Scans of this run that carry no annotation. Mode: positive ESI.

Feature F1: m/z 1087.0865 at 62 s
# Mass;rel. int. [%]
137.052;4.19
166.088;13.06
167.091;3.16
423.034;4.37
811.185;3.16
922.011;100.00
923.004;19.43
924.027;6.77

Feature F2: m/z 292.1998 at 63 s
# Mass;rel. int. [%]
85.047;4.14
88.059;3.09
91.059;10.67
97.050;3.01
119.054;33.01
120.061;3.79
131.038;3.35
134.073;3.44
136.073;7.79
147.046;100.00
148.050;13.81
161.044;3.14
172.079;3.79
175.110;3.01
204.068;8.80
204.104;32.45
205.106;4.88
232.136;3.40
289.159;4.22

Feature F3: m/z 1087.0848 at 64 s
# Mass;rel. int. [%]
120.086;3.56
166.090;17.99
184.099;3.98
675.176;3.98
922.008;100.00
923.009;14.78

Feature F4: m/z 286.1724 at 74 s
# Mass;rel. int. [%]
84.086;16.91
86.105;6.74
91.063;5.95
95.059;5.71
101.071;5.00
109.987;5.00
110.037;8.97
114.091;7.62
121.063;5.63
123.104;6.11
129.100;14.69
130.087;8.57
136.015;18.65
149.099;6.98
153.043;100.00
154.028;16.66
154.075;8.33
155.053;5.08
155.125;6.82
165.100;6.43
167.067;7.46
170.036;5.32
187.110;5.55
190.996;6.67
197.144;5.71
215.139;8.01
227.105;8.97
270.133;5.24

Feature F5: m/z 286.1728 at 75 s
# Mass;rel. int. [%]
84.055;6.93
84.085;10.86
86.100;15.88
95.066;6.57
120.013;7.30
120.084;10.31
129.105;10.49
136.078;6.29
138.042;6.57
141.103;9.94
147.115;6.66
148.090;6.02
153.044;100.00
154.028;21.72
154.081;8.67
167.078;7.85
169.130;7.67
175.125;8.85
178.054;6.93
187.106;6.29
198.929;6.11
201.114;6.02
209.095;7.94
227.112;14.15
235.081;6.38
244.161;6.84
259.162;6.66
261.142;6.29

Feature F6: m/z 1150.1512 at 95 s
# Mass;rel. int. [%]
229.155;100.00
230.158;14.12
231.166;16.28

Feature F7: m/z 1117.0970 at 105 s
# Mass;rel. int. [%]
120.053;5.60
121.088;6.51
136.079;6.51
179.070;45.68
196.095;100.00
197.103;17.90
302.165;7.24
505.214;5.23
811.724;7.34
921.999;12.84
962.326;5.78

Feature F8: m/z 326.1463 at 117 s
# Mass;rel. int. [%]
110.069;5.72
111.092;6.00
120.083;5.62
130.056;6.47
136.034;6.00
140.078;8.62
147.082;5.91
152.084;6.19
162.969;5.81
179.083;7.78
194.104;100.00
195.106;13.40
201.117;6.19
203.120;10.87
205.143;5.44
209.107;5.34
215.140;14.81
216.883;7.03
221.097;5.53
227.110;6.28
239.119;5.44
267.099;7.68
315.165;6.75

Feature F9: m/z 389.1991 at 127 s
# Mass;rel. int. [%]
84.049;11.95
84.088;18.37
86.100;8.70
99.062;8.87
104.048;8.17
110.026;9.67
110.073;16.87
116.071;10.89
120.085;11.60
129.104;9.14
131.102;7.65
135.031;9.31
147.114;9.14
152.058;100.00
153.045;14.94
155.083;8.17
159.081;27.69
168.111;10.19
170.040;10.55
185.090;12.04
187.070;12.56
196.067;9.67
197.103;7.91
197.129;8.61
201.130;11.43
216.100;10.37
244.163;17.83
297.111;9.05

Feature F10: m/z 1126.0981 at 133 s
# Mass;rel. int. [%]
146.062;3.13
188.072;69.73
189.075;5.94
205.097;100.00
206.100;12.62
922.008;10.80

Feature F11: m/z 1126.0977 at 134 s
# Mass;rel. int. [%]
188.072;80.66
189.075;7.62
205.097;100.00
206.100;10.00
922.010;17.88
923.014;4.48

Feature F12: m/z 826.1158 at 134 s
# Mass;rel. int. [%]
146.062;3.58
188.071;58.40
205.098;34.16
206.102;5.61
622.029;100.00
623.030;10.85

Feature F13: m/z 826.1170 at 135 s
# Mass;rel. int. [%]
188.072;56.01
189.073;8.14
205.098;32.71
206.099;3.52
622.029;100.00
623.037;13.75

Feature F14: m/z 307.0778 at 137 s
# Mass;rel. int. [%]
84.088;6.30
97.033;7.43
110.038;8.59
110.075;7.68
120.082;4.58
129.103;21.46
130.092;4.53
135.033;23.90
136.066;67.82
137.066;9.46
143.124;5.95
146.028;9.20
150.078;5.90
152.060;100.00
153.041;28.08
154.046;6.67
156.084;8.44
157.100;6.05
158.031;4.48
158.083;7.12
175.115;4.73
181.118;4.63
196.060;4.53
199.115;5.04
211.124;5.39
244.168;4.98
270.121;4.68
272.170;4.68

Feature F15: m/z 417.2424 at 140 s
# Mass;rel. int. [%]
84.086;7.84
86.102;26.90
102.060;16.93
112.092;17.30
115.089;13.64
116.073;37.84
129.105;15.17
138.094;9.90
143.122;24.78
156.112;27.71
157.105;8.87
158.092;43.04
166.089;52.78
173.132;24.05
175.121;100.00
185.097;15.32
188.073;41.14
189.086;12.39
197.134;15.69
212.094;15.10
213.088;14.81
226.154;12.32
237.134;8.50
271.177;40.11
272.179;9.97
288.198;8.65
399.222;12.76
417.243;58.15

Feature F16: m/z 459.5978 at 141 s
# Mass;rel. int. [%]
84.084;6.84
97.033;15.28
110.075;17.97
112.055;84.81
129.105;17.88
135.037;8.76
136.064;72.31
145.067;7.48
152.058;100.00
161.090;10.90
181.104;6.93
186.088;9.44
188.074;9.72
201.087;9.67
201.122;11.95
217.080;8.35
217.120;19.20
229.116;11.27
230.111;10.22
231.097;6.84
232.085;8.67
234.111;8.67
261.143;6.98
267.108;8.48
279.132;25.10
338.143;7.67
348.069;36.45
349.080;8.62

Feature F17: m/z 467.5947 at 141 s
# Mass;rel. int. [%]
97.033;12.49
110.074;8.81
112.055;23.46
129.103;9.53
132.105;11.82
135.034;4.99
151.086;4.90
152.059;100.00
153.061;5.57
156.081;12.36
188.072;20.81
189.090;9.17
198.118;4.99
199.066;5.48
199.111;6.96
206.105;4.76
211.123;4.76
213.128;4.22
223.161;4.90
227.102;4.63
234.142;5.39
243.114;5.53
244.117;9.26
261.145;45.17
262.145;11.73
269.164;4.76
290.097;8.40
364.069;5.48

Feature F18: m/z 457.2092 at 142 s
# Mass;rel. int. [%]
110.076;31.79
112.055;57.71
129.107;41.97
136.066;69.04
143.086;12.85
147.079;18.65
152.059;100.00
155.083;8.62
156.084;14.49
161.094;10.77
186.125;12.04
187.110;12.18
189.091;15.75
193.060;8.54
195.081;8.99
215.139;10.40
217.119;17.69
225.126;8.92
239.110;10.85
252.135;11.22
267.106;17.98
272.161;10.92
279.133;41.53
288.116;10.25
311.141;13.07
339.139;11.15
343.164;15.67
348.071;20.65

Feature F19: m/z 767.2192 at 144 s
# Mass;rel. int. [%]
252.073;36.55
253.077;4.54
384.113;100.00
385.117;13.60

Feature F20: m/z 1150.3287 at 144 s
# Mass;rel. int. [%]
231.171;38.09
232.172;3.68
384.114;100.00
385.117;17.21
386.114;4.07

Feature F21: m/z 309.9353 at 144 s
# Mass;rel. int. [%]
84.087;11.43
86.101;16.80
102.058;28.05
110.075;31.93
110.100;10.73
112.090;14.60
120.086;30.86
129.104;56.98
130.088;18.99
136.064;100.00
137.062;10.64
141.104;32.89
147.111;17.94
155.085;10.91
166.085;11.70
169.098;12.40
169.133;11.79
175.116;18.20
181.096;13.37
217.120;11.25
223.107;13.81
225.120;10.29
234.118;10.21
241.125;10.38
244.131;19.43
254.160;19.79
269.120;13.11
272.140;12.57

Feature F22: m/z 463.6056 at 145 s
# Mass;rel. int. [%]
127.092;5.26
129.105;14.84
133.028;6.50
136.066;100.00
137.065;7.14
147.078;4.83
152.059;6.30
156.075;7.46
157.096;5.15
167.087;6.86
173.097;6.18
175.071;4.79
185.161;8.42
187.113;10.69
201.090;5.78
215.101;13.24
216.097;4.87
244.097;7.34
244.129;5.26
244.165;6.70
251.145;5.11
253.131;12.40
259.104;5.26
260.155;5.03
261.145;13.44
270.090;4.71
286.144;6.98
330.055;12.84

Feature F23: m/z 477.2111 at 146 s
# Mass;rel. int. [%]
84.087;20.67
102.059;52.05
104.058;22.46
110.076;38.31
112.080;16.11
129.104;41.99
130.092;13.84
136.064;39.92
145.064;12.23
146.068;17.25
150.060;12.51
152.059;100.00
153.040;13.46
158.096;21.42
173.092;12.79
173.131;15.73
174.060;13.65
175.070;11.76
175.121;67.77
187.075;16.87
201.124;20.85
213.129;19.62
217.081;14.70
217.136;13.27
226.119;12.13
227.103;27.39
269.121;19.91
477.212;25.12

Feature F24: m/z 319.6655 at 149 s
# Mass;rel. int. [%]
84.050;8.69
84.085;16.24
98.068;9.17
110.076;100.00
113.072;19.09
116.077;7.45
119.055;8.09
120.083;11.00
125.074;7.60
127.092;16.28
129.104;28.76
136.077;24.82
146.066;9.11
147.115;9.28
152.060;10.84
155.080;17.58
156.079;99.61
167.083;19.80
173.070;9.22
175.122;9.71
183.116;12.41
184.109;14.18
200.139;13.11
212.104;48.34
213.090;11.54
223.159;8.58
251.151;10.63
269.158;17.86

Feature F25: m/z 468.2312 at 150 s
# Mass;rel. int. [%]
102.058;11.40
110.076;21.23
120.081;9.91
129.105;23.73
136.079;23.27
152.058;15.06
155.085;10.15
173.130;10.54
181.100;16.24
183.116;12.81
187.110;100.00
188.113;18.19
198.124;11.87
199.112;10.38
203.104;11.79
209.091;10.54
212.108;17.25
213.087;10.77
217.116;12.57
220.112;19.04
229.164;11.00
237.135;57.86
244.128;15.22
256.125;11.16
353.188;11.32
457.246;19.13
459.220;10.69
468.234;26.00

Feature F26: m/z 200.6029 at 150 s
# Mass;rel. int. [%]
91.057;18.43
95.066;21.92
103.059;62.65
104.064;12.22
110.048;6.40
110.076;100.00
111.074;6.21
118.091;5.72
120.085;96.78
121.080;6.79
121.093;6.98
156.078;23.86
178.139;6.50
191.132;6.50

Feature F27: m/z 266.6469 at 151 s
# Mass;rel. int. [%]
84.087;31.32
99.059;7.05
110.076;21.62
115.059;8.59
115.090;9.97
129.106;34.94
130.068;53.03
130.090;34.64
132.083;56.10
141.106;6.16
142.067;10.59
144.088;7.67
147.114;21.95
156.079;6.16
158.062;8.40
158.085;10.06
159.094;100.00
160.096;17.64
169.077;9.82
170.061;46.68
185.108;13.95
186.124;9.64
187.089;13.76
199.083;8.75
204.135;32.74
205.137;8.28
225.136;6.19
230.131;11.88

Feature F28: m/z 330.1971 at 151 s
# Mass;rel. int. [%]
102.059;19.65
110.074;45.78
116.074;10.40
120.084;36.38
126.059;9.16
127.094;10.78
129.105;34.23
130.088;15.15
132.101;10.35
136.081;19.18
143.084;12.06
156.080;18.99
159.085;7.84
173.094;9.16
175.118;19.37
186.129;10.68
187.110;8.97
197.132;16.58
199.114;8.26
201.086;8.69
209.130;7.36
211.145;8.03
217.118;100.00
226.150;12.44
227.101;7.93
227.159;7.79
244.168;10.54
323.215;8.40

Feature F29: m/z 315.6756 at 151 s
# Mass;rel. int. [%]
84.086;26.71
86.103;24.46
110.073;37.50
114.077;13.11
116.074;26.15
120.087;26.05
127.089;16.47
128.075;14.60
129.106;100.00
130.052;14.98
130.091;45.31
136.078;26.98
147.116;25.59
156.078;23.72
158.091;19.17
166.067;18.42
173.124;14.98
175.121;27.71
183.148;17.77
185.055;13.49
195.077;13.85
197.102;14.98
200.146;13.77
208.112;13.21
244.161;11.91
272.135;18.24
300.176;12.09
310.213;16.00

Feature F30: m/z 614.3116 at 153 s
# Mass;rel. int. [%]
97.034;9.40
171.111;7.73
184.113;9.18
186.128;13.34
187.104;17.58
188.107;8.51
195.083;11.96
199.108;12.18
209.100;9.18
212.103;100.00
213.104;14.29
214.119;16.08
215.138;10.35
241.078;8.29
244.166;10.68
252.132;9.34
266.139;7.79
283.172;16.74
310.135;8.90
311.171;26.81
326.180;10.68
342.126;20.36
399.184;12.24
410.201;12.62
413.163;15.52
416.213;41.65
417.215;20.86
509.276;10.24

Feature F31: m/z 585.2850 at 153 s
# Mass;rel. int. [%]
110.077;5.26
127.090;39.43
128.094;5.81
129.102;5.76
136.066;4.94
155.084;100.00
156.088;8.65
169.136;16.20
187.110;9.95
195.113;4.97
197.129;11.57
224.140;12.59
235.093;6.70
241.082;5.18
252.134;91.41
253.136;15.75
259.096;6.95
294.181;5.86
323.204;38.87
324.209;5.62
330.126;7.69
351.200;24.48
352.203;6.95
413.200;5.18
431.213;13.94
438.230;12.81
528.264;7.89
585.287;24.68

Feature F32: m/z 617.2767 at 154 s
# Mass;rel. int. [%]
129.070;18.27
129.107;25.12
152.058;12.83
173.094;11.90
175.122;23.39
187.075;14.69
187.109;88.04
201.122;27.56
203.106;21.19
212.105;19.40
213.087;30.57
215.141;19.80
217.117;11.23
229.120;14.15
231.099;12.83
241.086;23.66
259.094;15.81
272.119;17.14
273.124;11.56
324.124;12.09
326.132;11.36
342.127;100.00
344.149;12.62
360.140;15.75
413.173;11.23
417.206;16.67
614.363;21.79
615.357;19.34

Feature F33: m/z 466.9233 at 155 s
# Mass;rel. int. [%]
98.065;23.91
110.075;36.13
116.075;13.66
126.059;41.16
127.088;56.54
129.105;64.65
130.053;13.57
136.075;18.70
155.083;100.00
157.098;17.33
167.118;13.06
177.105;12.89
181.100;15.37
187.075;12.81
187.108;14.77
195.115;22.12
196.113;12.81
199.106;16.31
215.136;12.55
217.082;16.39
220.112;20.24
229.158;12.38
241.081;15.80
245.114;12.38
283.134;12.81
353.182;13.75
359.189;14.17
464.265;13.49

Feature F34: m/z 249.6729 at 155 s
# Mass;rel. int. [%]
84.088;11.82
86.101;37.08
98.065;4.79
99.096;3.89
110.075;22.23
110.100;3.89
112.091;13.18
115.094;5.44
116.075;18.63
119.054;4.22
129.106;6.81
130.069;6.85
130.101;13.29
133.100;3.89
140.084;15.97
141.104;4.97
143.076;3.89
146.099;7.86
156.083;6.20
158.096;31.81
169.098;4.07
175.121;100.00
176.121;8.94
185.106;9.16
199.189;4.14
213.120;8.18
230.148;3.89
240.132;3.93

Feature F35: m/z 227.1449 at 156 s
# Mass;rel. int. [%]
84.087;15.62
86.101;18.47
98.062;5.17
100.938;4.41
110.075;85.60
114.133;5.52
118.076;7.20
119.079;3.66
120.080;5.81
122.072;4.06
123.086;4.06
124.115;4.01
129.104;9.99
130.070;3.83
134.100;100.00
135.102;15.73
136.077;4.18
137.062;4.64
140.108;4.35
140.139;4.41
149.108;4.12
156.077;33.69
157.083;4.12
157.135;4.18
161.106;9.06
162.109;6.79
163.092;5.46
175.128;8.83

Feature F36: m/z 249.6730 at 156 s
# Mass;rel. int. [%]
84.087;6.40
86.101;45.61
87.104;3.92
98.064;3.54
100.077;3.52
110.074;11.64
112.091;8.59
115.093;4.24
116.074;26.39
120.084;3.37
129.106;6.87
130.067;4.22
130.099;13.65
140.084;14.93
146.097;4.47
153.065;3.79
156.079;4.11
157.111;3.12
158.093;19.74
159.094;3.37
169.078;3.52
175.120;100.00
176.121;12.08
185.105;7.57
195.112;4.28
196.121;4.09
206.117;3.99

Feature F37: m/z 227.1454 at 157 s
# Mass;rel. int. [%]
83.060;3.19
84.087;11.81
85.053;3.63
93.050;3.46
94.071;3.35
102.062;3.85
105.035;4.06
106.067;6.43
110.076;51.17
111.078;3.63
113.075;3.63
115.056;3.96
120.081;5.60
122.074;3.35
128.074;4.01
129.060;4.78
130.065;3.19
134.100;100.00
135.103;27.47
156.079;15.38
161.112;5.88
162.109;3.24
169.035;3.68
182.069;4.34
190.059;3.68
209.124;3.68
211.154;4.06
220.112;3.52

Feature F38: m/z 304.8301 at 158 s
# Mass;rel. int. [%]
84.049;7.31
84.085;15.65
86.103;4.57
102.058;4.52
110.075;100.00
129.105;33.11
130.091;24.48
141.069;4.52
147.115;23.10
148.118;4.15
155.081;4.91
159.078;14.50
164.119;12.42
166.063;41.36
173.095;6.01
175.122;8.61
178.134;13.49
195.113;7.05
201.123;5.07
209.141;14.06
220.108;25.73
223.155;35.06
237.135;37.35
238.137;4.42
240.135;4.14
251.150;20.87
258.145;15.78
290.162;5.19

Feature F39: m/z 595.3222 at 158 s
# Mass;rel. int. [%]
86.103;7.86
129.107;19.96
136.076;9.50
156.077;11.42
185.089;6.45
185.167;100.00
186.170;7.18
187.076;6.78
213.090;7.24
213.159;67.63
214.166;8.08
218.115;8.03
231.098;10.68
274.102;6.56
300.187;8.25
359.193;8.93
362.182;6.22
373.178;6.95
423.168;6.73
427.194;7.35
443.254;7.12
461.267;10.00
489.244;13.62
489.743;12.27
545.788;9.67
592.299;7.69
593.301;15.26
595.322;58.11

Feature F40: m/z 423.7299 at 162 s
# Mass;rel. int. [%]
84.051;8.68
84.087;6.46
86.103;7.46
102.059;22.81
110.074;10.21
114.059;6.15
120.085;100.00
129.105;48.95
130.109;9.84
147.078;6.46
147.114;11.68
173.128;6.30
175.118;12.71
191.119;24.30
199.071;7.46
201.127;11.00
205.093;7.31
212.139;7.54
219.114;8.45
227.100;7.03
230.151;6.20
240.131;5.76
245.079;7.00
248.160;13.90
255.145;20.95
276.134;13.43
343.206;15.94
376.259;9.71

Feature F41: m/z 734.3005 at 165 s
# Mass;rel. int. [%]
84.085;9.48
129.105;100.00
130.110;11.66
185.091;5.88
209.093;7.24
213.087;24.80
226.119;52.73
227.061;5.47
227.120;12.89
244.086;5.60
244.128;74.32
245.135;6.17
258.104;4.31
265.086;8.70
337.152;9.36
355.159;24.69
362.135;54.64
363.129;7.65
373.168;24.62
374.173;10.11
470.222;8.54
472.212;4.35
490.232;7.50
585.244;7.43
603.254;5.33
605.251;4.56
716.285;4.44
734.299;81.69

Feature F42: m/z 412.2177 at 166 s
# Mass;rel. int. [%]
84.051;33.15
102.060;19.37
110.076;26.61
127.088;15.58
129.104;63.04
130.052;100.00
136.078;56.79
143.119;22.35
147.078;82.18
186.124;42.92
187.108;22.88
187.146;15.41
195.113;16.49
197.131;21.90
197.163;16.83
199.110;36.33
201.123;21.95
213.086;17.42
229.154;27.00
245.112;31.96
251.148;17.19
255.142;18.97
260.159;15.52
273.156;23.28
292.127;27.64
298.174;16.04
341.211;16.89
384.186;30.35

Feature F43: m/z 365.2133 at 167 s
# Mass;rel. int. [%]
84.087;30.18
91.057;15.75
104.056;23.71
110.075;61.67
112.090;18.90
116.077;16.54
119.053;23.79
120.084;50.63
129.105;100.00
130.089;43.82
136.077;69.04
143.119;26.51
155.079;23.71
157.104;16.02
159.078;19.07
166.089;22.92
173.095;19.34
175.119;32.28
183.078;16.44
186.121;18.37
195.114;21.79
200.136;18.20
211.101;22.40
226.120;16.02
227.108;34.47
228.133;16.02
244.126;15.39
281.128;18.46

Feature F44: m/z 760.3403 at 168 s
# Mass;rel. int. [%]
86.106;22.57
129.103;27.12
147.079;15.91
148.064;17.27
187.107;25.76
203.106;14.84
217.117;14.84
230.150;19.40
245.116;21.06
249.108;35.91
275.166;14.55
326.168;29.39
377.207;20.61
454.225;34.55
455.219;14.55
465.284;26.22
472.235;17.58
473.213;15.00
474.265;20.00
499.239;15.76
740.321;13.94
756.378;13.18
756.435;18.64
757.376;23.18
757.412;34.40
758.392;33.79
758.420;40.16
760.346;100.00

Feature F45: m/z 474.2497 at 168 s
# Mass;rel. int. [%]
84.086;41.67
86.102;56.35
102.062;26.49
110.077;58.40
120.084;28.93
127.090;23.78
129.105;100.00
130.054;21.70
136.078;22.79
143.121;24.60
155.082;25.68
171.078;21.52
175.118;28.93
183.113;36.79
187.105;53.96
195.089;21.52
195.109;22.16
199.108;28.83
200.139;33.37
201.126;29.20
209.096;22.16
213.084;23.69
215.142;48.36
217.082;36.79
229.118;23.06
229.153;22.96
242.152;25.22
244.130;29.13

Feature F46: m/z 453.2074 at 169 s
# Mass;rel. int. [%]
110.075;5.57
116.073;4.26
120.085;63.77
121.087;7.57
129.105;9.34
136.080;5.60
156.079;5.04
169.095;3.89
173.127;5.77
175.121;15.80
177.104;100.00
178.107;10.33
187.111;4.36
187.145;6.17
191.119;7.70
201.123;4.50
205.097;35.96
206.102;5.62
209.097;4.15
244.094;6.86
255.144;35.57
256.146;4.76
272.172;11.45
288.079;6.60
326.183;4.57
343.209;29.44
344.209;4.91
359.119;4.43

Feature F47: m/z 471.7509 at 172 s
# Mass;rel. int. [%]
86.102;20.64
110.073;17.64
116.075;8.43
129.106;26.49
155.084;9.95
169.136;12.95
173.129;8.92
185.094;9.45
197.125;12.59
199.183;10.49
200.139;14.31
201.090;11.31
201.125;11.88
203.106;9.00
211.145;10.03
213.090;13.16
214.118;12.66
215.105;12.74
215.139;100.00
227.098;10.24
228.133;15.95
229.115;13.94
229.155;16.74
238.122;9.78
243.140;17.97
244.124;16.70
247.109;8.43
343.156;13.94

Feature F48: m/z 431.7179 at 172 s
# Mass;rel. int. [%]
86.101;45.53
102.059;36.84
120.084;100.00
129.105;95.31
143.120;40.19
145.102;45.61
157.136;62.89
169.138;45.61
173.094;39.09
183.149;56.84
185.127;67.87
195.080;29.69
197.128;90.43
199.179;29.49
201.086;34.67
201.124;40.89
209.095;33.13
213.162;29.59
215.138;41.89
226.119;45.34
229.117;68.21
229.154;35.38
243.142;34.84
245.113;46.97
246.147;50.15
247.112;37.18
249.124;36.91
342.214;52.49

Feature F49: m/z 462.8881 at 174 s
# Mass;rel. int. [%]
110.075;46.73
116.073;9.64
120.084;28.42
129.105;26.29
141.105;16.03
143.121;9.64
156.079;100.00
159.082;12.94
169.098;24.77
169.134;8.88
171.112;9.99
187.108;13.29
199.108;15.50
215.140;11.83
217.129;10.25
235.114;12.27
255.145;23.13
268.166;9.34
270.143;8.94
278.122;13.99
296.133;30.79
318.161;16.71
326.181;15.80
362.156;11.19
405.194;21.79
421.177;10.83
423.231;33.01
433.190;20.91

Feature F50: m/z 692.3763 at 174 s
# Mass;rel. int. [%]
102.061;4.75
156.079;6.50
169.100;13.26
213.087;4.42
240.133;24.16
241.082;18.35
241.139;4.25
259.092;12.82
311.167;7.43
316.112;6.11
332.142;8.58
342.128;85.25
343.133;16.13
360.139;43.58
361.144;7.38
408.221;7.66
413.166;100.00
414.164;20.45
415.172;4.07
431.175;38.55
432.185;5.75
433.191;7.14
451.266;4.05
479.258;13.06
480.265;4.20
689.350;16.60
689.414;7.92
690.356;10.45

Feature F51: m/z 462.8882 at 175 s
# Mass;rel. int. [%]
102.058;14.23
110.075;62.65
116.075;12.35
120.086;54.05
129.107;38.65
141.106;13.35
156.078;100.00
157.063;12.74
157.082;16.47
159.083;11.71
169.100;37.67
171.114;14.32
187.109;13.05
199.109;16.58
201.125;17.15
215.140;12.32
217.132;11.13
229.155;13.59
243.129;11.71
255.145;32.40
258.100;11.93
275.124;16.69
296.136;28.05
326.180;23.72
362.155;16.54
405.200;20.53
423.234;38.11
433.193;24.98

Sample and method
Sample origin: Mus musculus
MS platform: maXis 4G
Study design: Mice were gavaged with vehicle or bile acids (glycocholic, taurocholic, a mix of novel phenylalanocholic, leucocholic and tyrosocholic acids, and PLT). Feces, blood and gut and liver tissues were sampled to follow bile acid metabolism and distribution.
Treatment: taurocholic acid gavage
Material: duodenum
Extract: methanol-water (7:3)
Project: Bile acids gavage experiment
